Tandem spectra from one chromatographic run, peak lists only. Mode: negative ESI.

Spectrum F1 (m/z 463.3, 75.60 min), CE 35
463.6 1
461.4 2
449.2 12
448.3 30
447.3 100
446.3 27
445.2 50
406.9 2
405.8 2
404.8 13
403.8 1
211.1 1
210.0 2
208.9 14

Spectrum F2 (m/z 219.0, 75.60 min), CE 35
175.0 2
161.9 6
160.9 100

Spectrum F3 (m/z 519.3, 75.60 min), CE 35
519.3 12
517.2 8
505.3 9
504.3 16
503.3 54
502.3 44
501.4 100
477.4 9
476.3 14
475.3 31
474.4 3
463.4 3
266.0 4
265.0 17

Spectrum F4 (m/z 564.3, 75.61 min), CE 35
519.2 8
505.1 18
504.1 100

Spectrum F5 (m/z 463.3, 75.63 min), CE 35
463.3 4
461.3 3
449.1 14
448.2 39
447.2 100
446.2 22
445.3 49
406.7 1
405.8 3
404.8 14
403.9 2
218.9 1
210.1 2
209.0 10

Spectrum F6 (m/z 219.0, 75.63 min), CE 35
174.9 3
161.9 6
160.9 100

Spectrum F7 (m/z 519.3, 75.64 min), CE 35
519.4 13
517.4 5
505.3 9
504.3 22
503.3 65
502.3 41
501.3 100
477.3 8
476.2 15
475.2 36
474.3 3
463.4 2
266.1 4
265.0 17

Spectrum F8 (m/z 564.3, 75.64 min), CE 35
519.3 8
505.2 21
504.2 100

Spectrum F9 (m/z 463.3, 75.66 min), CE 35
463.2 4
461.4 2
449.2 9
448.3 34
447.2 100
446.3 18
445.3 49
406.9 2
406.0 1
404.9 13
403.9 1
210.0 1
209.0 12

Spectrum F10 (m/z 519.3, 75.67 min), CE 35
519.3 12
517.3 6
505.3 8
504.3 20
503.3 62
502.3 46
501.3 100
477.3 7
476.3 12
475.3 32
474.2 3
463.3 5
266.1 4
265.1 15

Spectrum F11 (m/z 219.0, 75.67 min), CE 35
174.9 4
161.9 5
160.9 100

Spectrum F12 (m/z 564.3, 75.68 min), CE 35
519.3 6
505.2 18
504.2 100

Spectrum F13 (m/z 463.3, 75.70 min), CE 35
463.4 5
461.3 3
449.3 14
448.2 37
447.2 100
446.4 27
445.2 56
407.0 1
405.9 2
404.9 13
404.0 2
210.9 1
210.0 2
209.0 11

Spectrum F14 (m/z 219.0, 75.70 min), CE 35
174.9 3
161.9 6
160.8 100

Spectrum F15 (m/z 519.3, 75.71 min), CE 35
519.3 12
517.3 7
505.4 6
504.3 20
503.3 60
502.3 38
501.3 100
477.2 7
476.2 16
475.2 34
464.3 1
463.3 4
266.0 4
265.0 16

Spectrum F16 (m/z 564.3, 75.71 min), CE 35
519.2 6
505.2 20
504.2 100

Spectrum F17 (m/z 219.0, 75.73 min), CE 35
175.0 3
161.9 5
160.9 100

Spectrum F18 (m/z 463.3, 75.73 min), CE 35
463.2 4
461.3 3
449.2 13
448.2 40
447.3 100
446.5 32
445.2 55
406.9 3
405.8 1
404.8 15
403.9 2
220.9 1
209.9 2
208.9 12

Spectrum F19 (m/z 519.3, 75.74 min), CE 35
519.5 11
517.4 7
505.4 9
504.3 21
503.3 58
502.3 45
501.3 100
477.3 9
476.3 13
475.2 31
474.5 3
463.3 5
266.1 4
265.0 15

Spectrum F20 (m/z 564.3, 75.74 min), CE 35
519.2 6
505.1 20
504.2 100

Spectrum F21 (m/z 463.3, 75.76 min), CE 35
463.3 3
461.1 2
449.2 10
448.2 35
447.2 100
446.1 16
445.2 44
407.0 1
406.1 3
404.9 13
403.8 1
210.0 2
209.0 10

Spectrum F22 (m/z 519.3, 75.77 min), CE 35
519.3 15
517.4 8
505.3 8
504.3 19
503.3 57
502.3 45
501.3 100
477.3 8
476.3 13
475.2 37
464.2 3
463.4 4
266.1 3
265.0 18

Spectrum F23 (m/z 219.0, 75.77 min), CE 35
175.0 4
161.9 5
160.9 100

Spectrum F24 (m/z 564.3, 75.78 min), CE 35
519.3 7
505.2 19
504.2 100

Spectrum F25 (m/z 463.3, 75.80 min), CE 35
463.3 4
461.3 2
449.3 9
448.2 35
447.2 100
446.2 21
445.3 50
406.8 2
405.9 2
404.8 13
404.0 2
210.0 2
209.0 12

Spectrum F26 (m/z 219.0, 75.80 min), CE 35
174.9 2
161.9 5
160.8 100

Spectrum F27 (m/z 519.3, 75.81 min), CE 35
519.2 12
517.4 5
505.2 5
504.3 18
503.3 55
502.3 41
501.3 100
477.3 6
476.3 13
475.3 31
464.3 2
463.4 3
265.9 3
265.0 15

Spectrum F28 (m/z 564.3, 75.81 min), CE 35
519.3 7
505.2 21
504.1 100

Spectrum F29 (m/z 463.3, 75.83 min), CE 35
463.3 4
461.3 3
449.2 8
448.2 37
447.2 100
446.2 18
445.3 53
405.9 2
404.8 15
403.8 2
209.9 2
208.9 13

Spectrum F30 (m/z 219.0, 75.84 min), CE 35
175.0 3
161.9 6
160.9 100

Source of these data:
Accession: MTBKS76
